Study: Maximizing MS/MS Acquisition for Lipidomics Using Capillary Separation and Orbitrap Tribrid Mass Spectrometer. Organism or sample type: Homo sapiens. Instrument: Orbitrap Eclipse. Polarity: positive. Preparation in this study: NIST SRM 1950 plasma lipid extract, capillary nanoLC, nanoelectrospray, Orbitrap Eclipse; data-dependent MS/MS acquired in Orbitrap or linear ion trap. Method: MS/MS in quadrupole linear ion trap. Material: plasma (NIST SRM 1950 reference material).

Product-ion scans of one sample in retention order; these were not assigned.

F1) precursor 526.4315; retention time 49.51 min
100.0810,100;
102.0691,27;
104.1020,7;
128.0280,7;
133.0790,31;
177.1690,13;
184.0390,7;
202.0640,20;
285.1620,25;
327.1431,43;
361.3210,8;
395.6520,12;
400.7380,10;
466.3501,9

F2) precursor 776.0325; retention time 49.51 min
356.6990,28;
384.7450,50;
426.9920,40;
468.8840,54;
484.0130,45;
510.9190,100;
514.9250,53;
542.9110,41;
552.9951,23;
578.9771,56;
591.9660,28;
605.9660,48;
715.8391,27;
716.2020,30

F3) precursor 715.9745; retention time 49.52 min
356.6841,32;
385.0070,43;
426.7860,62;
441.7990,39;
468.8820,60;
483.7510,38;
510.9180,100;
514.8020,45;
542.8821,33;
563.9390,15;
565.0030,16;
578.8851,58;
591.9570,17;
605.9771,43

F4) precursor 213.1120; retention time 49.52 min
54.9450,53;
56.9540,48;
69.0110,100;
82.9930,14;
92.9620,15;
97.0590,17;
99.0761,73;
121.1230,15;
126.0970,35;
141.0560,52;
156.9620,39;
171.1641,16;
185.0860,20;
195.1030,13

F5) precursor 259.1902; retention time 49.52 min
54.9140,69;
57.0171,61;
81.0290,48;
98.9941,62;
100.9911,62;
111.1111,63;
122.9440,62;
129.0800,100;
133.1000,46;
147.0590,75;
175.1380,64;
189.1280,50;
203.2210,76;
217.0231,46

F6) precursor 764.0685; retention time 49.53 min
88.1121,31;
92.9890,6;
102.1230,100;
184.0340,10;
286.2470,15;
383.0110,4;
399.0810,7;
507.3290,9;
514.7590,5;
572.6800,7;
579.5940,5;
675.2330,6;
685.1340,6;
746.0210,19

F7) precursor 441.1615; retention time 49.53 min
59.0650,54;
60.0491,28;
99.1050,91;
100.1160,32;
102.0610,25;
117.0760,30;
229.1071,14;
255.0910,11;
353.0110,30;
355.2840,10;
357.7070,46;
358.0690,13;
371.8141,100;
399.9741,11

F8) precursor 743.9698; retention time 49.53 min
384.7550,13;
399.6830,15;
412.9980,12;
427.8330,21;
454.7760,55;
468.9590,10;
469.7040,51;
496.8290,33;
511.7400,65;
512.2501,22;
525.8480,16;
538.8721,100;
578.8591,14;
620.9000,78

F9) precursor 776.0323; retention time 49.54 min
102.0021,45;
386.9160,52;
401.8610,30;
428.7851,83;
470.8010,76;
485.8980,71;
512.7800,100;
513.2030,60;
516.9681,61;
528.6451,32;
544.9480,97;
580.8331,64;
608.1150,65;
718.0350,64

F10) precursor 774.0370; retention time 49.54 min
184.0341,36;
221.1150,51;
224.9471,62;
226.0650,38;
239.0800,100;
239.9850,93;
296.2890,34;
368.9350,32;
381.6920,49;
465.9420,34;
480.7921,30;
508.0020,47;
575.8700,39;
712.9100,57

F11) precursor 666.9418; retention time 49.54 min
71.0730,4;
95.1010,4;
109.1160,5;
147.0580,13;
149.1300,5;
161.1360,13;
175.0790,6;
203.1451,6;
215.1891,6;
259.2751,5;
369.3120,100;
458.8050,5;
500.8351,5;
542.9111,8

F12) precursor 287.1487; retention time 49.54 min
56.9730,14;
69.0161,40;
71.0300,14;
95.0370,22;
99.0521,100;
107.0370,14;
109.0381,15;
132.9530,15;
147.0711,15;
160.9990,24;
162.9311,11;
175.1090,16;
199.1151,15;
269.1741,39

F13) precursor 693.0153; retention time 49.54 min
356.7090,56;
369.3580,44;
398.9040,43;
422.8550,42;
465.0140,45;
469.7940,35;
506.7650,77;
521.9200,65;
548.6700,55;
549.0870,100;
553.8450,100;
581.0981,50;
656.2291,40;
691.2860,37

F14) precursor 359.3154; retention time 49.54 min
56.9791,7;
80.9090,9;
85.1120,5;
91.0511,4;
95.0200,7;
97.0511,8;
99.0741,100;
100.0350,42;
109.1450,4;
176.9880,9;
226.1340,5;
269.1140,7;
270.0500,16;
341.1730,5

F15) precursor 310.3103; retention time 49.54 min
56.9050,20;
59.0590,33;
59.9590,13;
69.0561,13;
71.0370,9;
88.0770,12;
97.0870,16;
100.0601,8;
101.0090,100;
111.0771,14;
123.1030,11;
135.0851,11;
149.1401,13;
209.1160,11

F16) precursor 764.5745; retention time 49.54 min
86.0131,4;
102.0520,20;
147.1310,3;
184.0791,100;
216.2370,3;
264.2861,4;
480.3891,5;
495.3450,3;
549.7560,4;
572.3611,3;
619.5840,3;
625.2910,4;
679.6700,5;
707.3700,4

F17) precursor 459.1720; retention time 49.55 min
91.0800,44;
148.9810,70;
159.0840,50;
166.9470,76;
221.1061,35;
222.0681,71;
225.0100,100;
225.9800,100;
239.1550,69;
240.0470,90;
296.1320,36;
298.9710,64;
300.0520,68;
383.3070,47

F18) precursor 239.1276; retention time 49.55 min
44.9021,52;
56.9480,44;
58.9730,17;
72.9440,64;
81.0831,20;
89.0320,35;
91.0090,79;
95.1120,23;
102.0870,82;
105.0491,37;
109.0010,27;
133.0240,19;
163.0900,20;
221.0990,100

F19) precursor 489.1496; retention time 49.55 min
73.0710,4;
74.0680,8;
105.0500,23;
122.9660,8;
149.1300,4;
327.2320,3;
400.7511,3;
404.4790,3;
411.1641,14;
415.1761,4;
418.9870,7;
454.2201,3;
471.3950,3;
489.1520,100

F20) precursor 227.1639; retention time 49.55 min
55.0300,100;
56.9891,2;
72.9991,20;
83.0770,48;
97.0871,2;
107.0660,2;
209.2080,2

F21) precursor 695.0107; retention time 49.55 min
149.0220,27;
167.0780,38;
221.1040,70;
225.0531,74;
239.0901,100;
295.0550,52;
298.9690,40;
299.2750,25;
313.1190,17;
369.0701,60;
471.9790,15;
513.9210,24;
528.8331,22;
555.9371,57

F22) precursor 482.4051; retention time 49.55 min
70.9011,22;
84.9940,24;
89.0930,59;
102.0670,53;
132.9741,60;
142.0960,51;
176.8451,36;
177.1740,23;
184.0690,28;
227.2300,24;
230.1900,21;
283.0960,100;
354.7440,28;
370.6750,24

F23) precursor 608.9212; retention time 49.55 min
166.9770,10;
238.9801,19;
284.7910,14;
299.0310,11;
355.0770,66;
356.0211,100;
356.8751,10;
384.9050,9;
416.0991,14;
419.8130,11;
426.6510,9;
510.8950,26;
542.8480,12;
586.7010,11

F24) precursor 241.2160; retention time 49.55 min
54.9291,86;
57.0180,91;
68.9570,100;
71.0480,35;
83.1111,65;
102.0750,87;
104.9550,49;
109.1131,64;
111.0810,68;
121.0530,53;
153.0081,37;
156.9091,56;
184.9970,38;
223.0300,77

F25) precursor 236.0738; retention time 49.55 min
56.8970,83;
57.9280,27;
76.9451,12;
95.1160,50;
100.0761,6;
102.1180,36;
118.1390,6;
124.0620,8;
133.1441,8;
134.1571,5;
141.0370,63;
179.2110,24;
180.0300,52;
219.0081,100

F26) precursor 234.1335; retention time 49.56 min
42.9390,7;
56.9520,10;
83.0160,12;
89.0660,6;
101.0221,12;
110.9830,46;
129.0581,8;
147.1911,10;
155.0370,64;
173.0401,100;
192.0880,6;
199.0970,10;
206.1830,11;
217.0621,100

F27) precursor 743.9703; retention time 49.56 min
88.1080,49;
183.9900,57;
286.2380,100;
429.3990,31;
470.4840,37;
498.7810,37;
499.2870,32;
513.8240,52;
514.1580,28;
540.7680,81;
541.0800,55;
622.4901,27;
622.8370,55;
623.2520,43

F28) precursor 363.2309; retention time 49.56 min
56.9890,25;
89.0420,3;
102.1310,100;
148.9130,63;
194.8100,2;
251.0380,9

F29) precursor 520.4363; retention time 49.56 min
83.0510,2;
85.1030,3;
102.1101,100;
159.1860,3;
160.0180,2;
184.0900,39;
207.8590,2;
240.0080,2;
264.2810,4;
293.0980,2;
299.0261,4;
327.9250,3;
355.9140,2;
502.3930,3

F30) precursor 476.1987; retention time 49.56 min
88.0860,54;
142.1220,100;
148.9070,22;
149.9830,18;
223.1881,21;
225.0810,31;
227.1070,20;
240.0211,25;
240.9921,28;
297.0620,24;
297.8911,21;
301.0911,18;
371.0301,20;
372.0310,39

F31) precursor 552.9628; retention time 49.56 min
221.0780,2;
241.1550,4;
242.0240,3;
356.7810,27;
384.1000,3;
384.7610,100;
425.6630,2;
426.8140,71;
468.8310,37;
510.9370,21

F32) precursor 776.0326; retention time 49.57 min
88.0910,100;
102.0730,55;
354.2640,33;
485.7390,31;
513.1281,35;
514.0080,94;
516.7581,42;
517.8440,27;
529.9260,29;
540.0070,37;
550.0840,98;
561.3431,34;
719.0551,37;
761.0311,33

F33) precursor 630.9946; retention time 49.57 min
352.7191,21;
356.8511,100;
371.6960,81;
372.7321,26;
398.7010,80;
440.9170,84;
455.9751,34;
464.4890,41;
480.0230,22;
482.8250,31;
483.1680,23;
498.0490,26;
524.8980,26;
548.9120,38

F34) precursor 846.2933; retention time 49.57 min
221.1510,23;
225.1270,100;
238.8331,34;
286.3400,16;
295.0330,19;
298.9920,23;
355.0400,30;
369.1611,24;
429.0831,17;
456.1700,13;
543.5770,13;
589.7541,14;
601.5920,15;
689.2790,13

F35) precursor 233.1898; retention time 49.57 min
57.0401,100;
58.9550,59;
68.9930,27;
93.0271,27;
95.0770,53;
105.0090,43;
107.0210,28;
135.0330,39;
144.9960,25;
163.0681,48;
173.0831,25;
176.9830,94;
205.1480,51;
215.1930,54

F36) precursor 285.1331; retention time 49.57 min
54.9630,59;
56.9810,77;
62.8921,42;
70.9041,35;
83.0180,34;
88.1190,45;
95.0451,39;
99.0560,100;
142.0480,87;
143.0400,67;
144.1510,44;
161.0220,48;
267.1320,35;
268.9771,54

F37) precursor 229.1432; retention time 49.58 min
54.9350,30;
56.8980,13;
68.9351,100;
83.0740,25;
88.0800,45;
95.0691,23;
105.0200,15;
109.1261,12;
114.0510,47;
115.0191,37;
119.1320,10;
142.0281,12;
151.0071,23;
183.0381,11

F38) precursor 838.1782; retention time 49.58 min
102.0690,100;
184.1700,14;
284.2190,7;
427.2870,9;
440.1440,11;
440.8670,7;
467.9671,8;
468.7520,30;
492.2241,7;
498.9950,11;
510.7800,7;
520.0530,7;
552.9711,37;
558.1080,7

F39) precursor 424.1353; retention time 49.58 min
56.9050,6;
57.8890,2;
85.0370,3;
99.0510,100;
102.0901,4;
114.9850,4;
142.0441,6;
239.0900,4;
300.2771,3;
351.9150,4;
352.2570,5;
353.9761,9;
368.6920,3;
381.8151,4

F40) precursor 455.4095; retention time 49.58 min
57.0021,12;
71.0511,21;
149.1820,9;
152.0230,7;
177.2080,10;
193.1511,7;
213.2071,13;
231.0840,100;
314.6760,8;
355.9510,7;
356.8130,7;
357.7240,11;
385.8990,16;
437.3860,18

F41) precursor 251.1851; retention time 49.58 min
56.9110,50;
59.0560,100;
60.0400,41;
99.0000,17;
100.9490,35;
102.1151,77;
139.8521,10;
149.1140,11;
150.1031,26;
196.0740,49;
210.0660,12;
223.9421,31;
234.1090,35;
234.9860,81

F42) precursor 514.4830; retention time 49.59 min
56.9230,6;
89.1110,52;
101.9921,100;
119.0581,27;
141.9551,5;
305.1110,6;
355.1691,19;
358.4420,6;
358.7530,14;
372.9711,9;
386.9730,13;
402.0091,10;
442.5130,6;
480.9000,8

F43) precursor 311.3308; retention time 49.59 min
57.0111,9;
69.0460,5;
72.9850,20;
83.0381,5;
91.0421,19;
97.1321,3;
100.9261,4;
135.0901,3;
221.1080,79;
225.0940,42;
227.0180,8;
239.0550,100;
250.9981,3;
293.1840,4

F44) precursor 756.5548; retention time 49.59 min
85.9150,3;
97.0980,5;
102.1181,4;
184.1040,100;
184.9180,3;
384.9601,7;
469.0280,3;
510.7881,11;
525.9110,5;
538.9300,3;
552.6431,13;
553.2350,3;
566.6421,4;
739.5200,7

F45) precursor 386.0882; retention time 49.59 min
72.9880,18;
74.0810,17;
99.0530,26;
219.0040,24;
221.1300,31;
222.1170,33;
225.0540,82;
226.0300,71;
239.0860,43;
240.0540,42;
244.9890,47;
262.8900,24;
300.0480,22;
357.7751,100

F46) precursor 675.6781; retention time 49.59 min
147.0390,12;
184.0600,39;
355.8990,24;
369.4011,72;
383.6740,31;
384.0080,15;
399.9310,20;
425.8130,42;
440.8520,12;
467.8640,61;
482.8721,14;
509.9171,62;
524.8361,32;
551.9421,100

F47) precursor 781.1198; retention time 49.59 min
88.0520,100;
102.1310,15;
184.1420,18;
383.7160,13;
425.8290,13;
467.9130,17;
488.7050,12;
509.8240,57;
524.6061,14;
524.9750,16;
552.0060,79;
583.8691,39;
598.4401,15;
722.5421,38

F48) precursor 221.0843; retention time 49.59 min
57.0670,3;
59.0120,4;
72.9721,23;
74.9430,7;
91.0180,16;
92.9530,9;
106.9750,4;
109.0071,3;
121.0640,5;
139.0201,3;
148.9400,100;
162.9681,4;
177.0990,9;
208.9450,7

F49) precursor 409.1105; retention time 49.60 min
70.9880,7;
88.0811,6;
101.1221,14;
109.0630,5;
120.9391,6;
210.9940,6;
220.9320,5;
225.1580,3;
229.0350,100;
248.8941,7;
271.0130,80;
352.9220,10;
391.3631,4;
392.1971,7

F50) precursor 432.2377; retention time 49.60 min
74.0940,18;
83.0080,9;
87.9980,16;
99.0111,11;
133.0651,15;
135.0930,100;
229.0290,10;
323.7380,8;
344.0290,9;
361.3201,9;
361.8051,13;
362.2170,9;
414.1891,13;
415.6720,9

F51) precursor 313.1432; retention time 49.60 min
56.9111,41;
71.0441,30;
81.0281,34;
91.0690,59;
92.1190,37;
93.0191,24;
121.0781,60;
139.0280,100;
149.0430,58;
185.1530,25;
203.1221,93;
225.1211,24;
226.0840,34;
227.1571,22

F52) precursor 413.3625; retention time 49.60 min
57.0370,9;
71.0330,10;
88.1070,6;
101.1180,7;
102.1080,100;
111.0100,12;
129.0061,20;
189.0270,9;
328.1151,7;
354.7360,9;
355.7290,12;
357.9150,24;
385.7800,12;
395.2230,6

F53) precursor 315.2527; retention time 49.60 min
57.0080,72;
70.9800,48;
81.0750,69;
91.0110,36;
92.0960,51;
102.1330,48;
121.0510,34;
140.1060,84;
151.0950,35;
202.9630,34;
203.9440,54;
204.2530,53;
216.0390,100;
226.8950,37

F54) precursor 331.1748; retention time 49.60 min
56.9510,7;
71.0181,6;
72.9560,5;
80.9861,5;
83.0810,6;
85.0891,6;
91.1111,6;
96.9870,5;
99.0670,100;
107.9560,7;
109.0421,6;
117.0680,5;
271.1031,6;
313.3530,10

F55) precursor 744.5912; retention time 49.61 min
85.9750,7;
88.0430,3;
184.1170,100;
455.7120,4;
497.9820,6;
511.7631,5;
512.8771,8;
536.6160,3;
539.7540,5;
540.1600,11;
578.5311,5;
579.9010,9;
603.6830,32;
621.9641,9

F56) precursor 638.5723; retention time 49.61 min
265.3010,14;
339.2980,100;
358.9310,19;
402.6870,40;
414.4881,25;
444.5270,15;
458.8010,21;
471.5580,15;
472.8120,28;
486.7330,26;
500.7961,17;
540.9830,19;
603.5441,52;
622.9370,19

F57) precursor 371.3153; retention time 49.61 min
73.0170,83;
90.9930,57;
93.0650,13;
101.0450,13;
110.9960,17;
129.0941,18;
148.9530,15;
271.1331,14;
285.0590,42;
287.0721,100;
355.0330,22;
355.3451,14;
357.0850,46;
359.7550,18

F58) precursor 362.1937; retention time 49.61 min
83.0141,36;
88.0500,100;
97.1250,31;
99.1070,55;
102.0910,51;
110.0060,30;
164.0551,36;
186.0330,32;
232.2900,27;
248.1710,35;
260.1060,27;
337.9200,36;
344.2000,43;
345.2761,66

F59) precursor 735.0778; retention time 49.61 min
73.9930,83;
88.0610,43;
183.9990,50;
357.6510,38;
397.4450,39;
424.7050,53;
466.5590,48;
467.8481,47;
508.8570,93;
523.9100,100;
550.8340,68;
551.2610,83;
582.8800,42;
656.7250,43

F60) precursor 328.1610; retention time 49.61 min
56.9510,8;
73.0610,11;
88.1211,7;
91.0770,5;
99.0151,16;
102.0211,11;
221.1030,74;
225.0360,39;
227.0640,5;
234.1020,5;
239.0520,100;
243.9170,7;
252.0841,6;
268.2690,4

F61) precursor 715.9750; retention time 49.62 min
358.7090,24;
384.8070,37;
400.7470,49;
428.9690,58;
443.8600,39;
470.7231,48;
484.7591,23;
495.9710,35;
498.7710,23;
512.9161,78;
523.9140,100;
581.0030,43;
593.9490,25;
607.9051,40

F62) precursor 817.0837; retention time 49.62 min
184.0721,100;
185.1700,21;
328.7211,11;
355.6990,14;
441.5360,8;
468.1290,7;
508.8340,10;
525.1990,10;
536.4780,9;
551.9640,27;
565.5980,11;
583.9090,9;
638.5050,9;
746.2930,8

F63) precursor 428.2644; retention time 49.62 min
56.9520,14;
71.0770,19;
72.0780,4;
81.1160,4;
97.1230,4;
121.1470,12;
122.1030,8;
139.0890,28;
140.0560,17;
148.9321,4;
185.1460,27;
186.1140,15;
203.1490,100;
204.1181,63

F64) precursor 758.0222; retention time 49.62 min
148.9970,6;
183.9940,100;
224.9980,5;
239.0611,5;
299.0740,27;
355.0561,10;
356.8400,7;
358.9730,22;
385.0210,7;
415.1181,9;
426.8310,13;
429.1770,6;
510.9470,9;
552.9550,10

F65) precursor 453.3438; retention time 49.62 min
84.9321,6;
95.0921,5;
102.1330,51;
122.9811,6;
141.9980,5;
210.0081,27;
227.2620,9;
228.0460,6;
307.0590,11;
336.1310,20;
357.8840,7;
411.1000,6;
434.8950,5;
435.3820,100

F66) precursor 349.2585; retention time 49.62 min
56.8930,15;
58.9251,4;
85.0270,4;
99.0361,5;
99.8990,4;
102.1340,100;
115.0030,5;
123.0121,4;
147.0880,35;
148.9530,9;
161.1560,3;
163.1190,6;
228.9480,21;
293.2111,3

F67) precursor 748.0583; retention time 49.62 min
102.0500,100;
447.9880,17;
458.8120,43;
487.3370,16;
498.9790,26;
511.0600,25;
519.1280,15;
542.6680,30;
543.2371,25;
550.8970,17;
579.0171,17;
606.1890,34;
625.2191,24;
701.8901,14

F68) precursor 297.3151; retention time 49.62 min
54.9330,39;
56.9980,41;
69.0540,15;
71.0101,11;
72.9591,22;
81.0461,16;
83.0680,12;
90.9800,26;
95.0910,12;
97.1240,11;
225.0370,45;
227.0641,100;
229.0950,21;
283.0450,13

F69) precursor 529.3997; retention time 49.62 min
86.0600,3;
88.0850,5;
102.1200,100;
104.0570,18;
184.0760,37;
529.3980,26

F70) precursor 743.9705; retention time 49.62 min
88.0970,46;
184.0330,100;
287.2490,47;
357.9320,20;
387.7451,34;
413.8551,19;
472.7290,20;
499.8031,31;
501.8720,27;
514.8571,57;
541.9290,45;
563.0410,29;
623.7860,68;
624.1660,39

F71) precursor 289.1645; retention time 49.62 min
57.0530,42;
71.0240,17;
97.1130,19;
99.0691,100;
109.0810,19;
121.1591,64;
133.1481,18;
161.1671,23;
172.9290,18;
176.9801,16;
214.8851,23;
229.0870,48;
253.0780,22;
271.2240,42

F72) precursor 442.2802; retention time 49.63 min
59.9971,8;
88.0600,100;
99.0810,90;
99.9880,45;
102.1060,29;
110.9750,6;
117.0330,13;
129.8970,5;
175.0560,6;
227.1360,4;
342.2770,4;
353.0990,29;
400.2880,6;
406.2030,6

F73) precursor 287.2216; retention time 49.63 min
54.9640,32;
56.9200,12;
68.9840,34;
71.0350,17;
72.9740,15;
80.9750,20;
94.9860,12;
97.0920,12;
98.9810,100;
108.9480,11;
111.0890,23;
119.0831,10;
161.1910,12;
269.1070,19

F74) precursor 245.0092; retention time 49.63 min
54.9580,72;
58.0890,2;
73.0181,21;
83.0490,100;
154.9891,2;
159.9330,6;
215.9190,4

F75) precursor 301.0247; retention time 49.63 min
54.9300,35;
95.0090,37;
99.0300,44;
109.0980,24;
113.1281,35;
132.9630,36;
147.1720,27;
203.0680,21;
211.0031,45;
213.2000,24;
227.0890,35;
255.1090,100;
282.9480,33;
283.2531,57

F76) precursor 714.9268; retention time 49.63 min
355.8210,26;
383.7390,74;
425.7650,54;
440.7170,16;
441.2060,15;
467.7320,31;
468.0350,28;
482.9460,32;
509.9420,100;
513.8350,44;
541.8250,31;
577.9790,58;
590.9561,18;
604.8701,30

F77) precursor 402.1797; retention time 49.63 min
99.0301,100;
100.0301,29;
149.0470,12;
171.0961,17;
221.0730,23;
222.1781,25;
225.1030,55;
226.0760,52;
239.1700,19;
240.0400,41;
295.0490,20;
296.1190,40;
300.0190,16;
314.1260,13

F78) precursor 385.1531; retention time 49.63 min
90.9700,30;
148.9871,24;
167.0200,27;
221.0400,31;
223.0701,52;
224.9710,73;
226.0621,35;
227.0210,100;
239.0771,35;
241.1360,52;
297.1160,19;
298.1350,22;
298.7310,18;
358.8770,28

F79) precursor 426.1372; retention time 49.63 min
56.9510,7;
88.1251,8;
101.0210,28;
102.1411,13;
228.9500,69;
271.1660,34;
289.0741,6;
292.0981,5;
349.0611,12;
355.6671,100;
356.3181,7;
370.0601,9;
383.6581,27;
384.1500,10

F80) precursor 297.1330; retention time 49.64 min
54.9060,24;
56.9530,20;
68.9280,16;
73.0871,27;
81.0030,17;
85.0440,9;
90.9830,26;
92.9610,11;
225.0381,36;
226.0150,11;
227.1001,100;
228.9660,15;
281.0320,9;
283.0520,15

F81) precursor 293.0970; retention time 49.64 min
56.9400,10;
58.9410,23;
68.9840,7;
83.0090,5;
95.0821,5;
101.0871,100;
109.0671,5;
123.0160,64;
148.9490,21;
165.1911,5;
181.1340,7;
197.2150,9;
219.1620,6;
237.0100,7

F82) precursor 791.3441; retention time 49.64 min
85.0930,6;
86.0140,9;
121.0630,6;
149.0830,5;
184.1180,100;
286.0840,5;
314.3680,44;
521.7250,6;
542.8080,5;
614.1761,6;
636.2650,7;
651.5410,13;
713.7270,5;
775.2250,20

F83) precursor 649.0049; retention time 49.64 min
189.0110,24;
264.2280,27;
356.8730,83;
398.7060,54;
414.0011,34;
422.7101,38;
440.8661,49;
455.8870,38;
481.2701,25;
497.9221,29;
506.8730,60;
521.6380,27;
524.8910,54;
548.8800,100

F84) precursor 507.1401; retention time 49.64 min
81.0240,10;
88.0920,26;
123.0650,100;
124.0290,23;
202.9811,9;
241.9691,9;
353.9831,41;
364.1631,10;
406.4720,14;
412.3241,15;
423.7080,24;
455.3210,8;
457.2931,9;
465.9050,12

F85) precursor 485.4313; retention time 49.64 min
59.0251,82;
59.9691,10;
102.0920,100;
103.1241,11;
111.0130,10;
202.0450,44;
284.0210,12;
285.1540,14;
356.6740,18;
357.9200,19;
373.7260,31;
385.3050,12;
400.7681,11;
401.8840,15

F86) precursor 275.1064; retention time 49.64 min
57.0310,25;
69.0620,16;
71.0721,16;
83.0611,19;
95.1191,24;
104.9740,100;
133.0351,18;
135.1410,17;
148.9581,15;
197.0851,47;
215.0341,18;
217.1030,15;
229.1521,16;
257.1580,29

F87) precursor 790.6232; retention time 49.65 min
83.0941,3;
142.1451,6;
183.9861,100;
185.0220,20;
186.0260,17;
202.1170,3;
454.7020,5;
487.4241,2;
607.4420,3;
627.6080,3;
637.6980,3;
649.5031,4;
731.5381,6;
790.6331,14

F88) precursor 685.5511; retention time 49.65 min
90.9591,4;
184.1541,6;
225.0640,4;
325.1010,5;
344.0061,5;
355.1411,16;
356.0881,12;
358.8081,16;
359.2630,6;
359.8700,16;
360.2260,7;
430.0710,11;
570.5811,100;
668.0760,6

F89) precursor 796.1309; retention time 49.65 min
103.0580,100;
184.0580,35;
459.3380,23;
470.8590,25;
528.9330,38;
555.9310,48;
581.1011,24;
587.9230,71;
591.1581,34;
592.3530,28;
649.0330,20;
700.2200,39;
740.5200,22;
780.8801,29

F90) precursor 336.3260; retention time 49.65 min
57.9361,44;
68.9990,35;
88.0350,100;
88.9380,70;
95.0410,48;
97.0910,44;
102.0511,91;
109.1330,36;
114.0290,34;
149.0400,42;
151.0191,65;
275.8460,34;
301.2190,76;
319.3000,84

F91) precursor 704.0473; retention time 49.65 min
183.9770,100;
301.9260,15;
356.8571,29;
423.7020,16;
426.8201,54;
435.8911,18;
525.7701,16;
526.0920,16;
539.5780,20;
542.8260,17;
552.8411,36;
553.2370,32;
580.9271,20;
661.9660,21
